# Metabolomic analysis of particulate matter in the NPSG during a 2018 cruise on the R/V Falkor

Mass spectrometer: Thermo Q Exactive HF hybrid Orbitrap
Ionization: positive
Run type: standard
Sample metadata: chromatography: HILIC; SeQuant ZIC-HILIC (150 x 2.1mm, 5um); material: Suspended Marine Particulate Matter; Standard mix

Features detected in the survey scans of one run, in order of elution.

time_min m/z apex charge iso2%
18.07 201.021 3.4e4 - -
18.09 103.087 3.9e4 - -
18.12 285.974 3.3e4 - -
18.13 95.049 1.1e5 - -
18.13 228.232 4.6e4 - -
18.15 209.154 4.1e4 - -
18.16 147.117 3.3e4 - -
18.18 454.961 3.6e4 - -
18.19 132.966 1.2e5 - -
18.19 136.112 3.5e4 - -
18.19 285.030 3.5e4 - -
18.23 364.233 3.7e4 - -
18.23 108.081 3.4e4 - -
18.24 95.050 1.0e5 - -
18.24 122.689 4.1e4 - -
18.24 123.394 3.5e4 - -
18.26 96.045 6.4e4 - -
18.26 138.028 4.9e4 - -
18.26 146.078 3.8e4 - -
18.26 122.547 3.7e4 - -
18.26 605.893 3.3e4 - -
18.30 122.969 4.6e4 - -
18.30 85.051 3.5e4 - -
18.30 301.165 3.4e4 - -
18.32 152.082 4.1e4 - -
18.32 241.155 4.0e4 - -
18.32 207.138 3.5e4 - -
18.33 91.030 3.9e4 - -
18.35 90.055 3.4e4 - -
18.36 122.060 4.1e4 - -
18.36 225.148 3.3e4 - -
18.39 95.050 1.2e5 - -
18.42 129.066 4.2e4 - -
18.42 285.170 3.5e4 - -
18.44 199.169 4.5e4 - -
18.44 136.000 4.0e4 - -
18.44 114.055 3.7e4 - -
18.44 157.122 3.6e4 - -
18.47 376.233 3.9e4 - -
18.47 83.050 3.5e4 - -
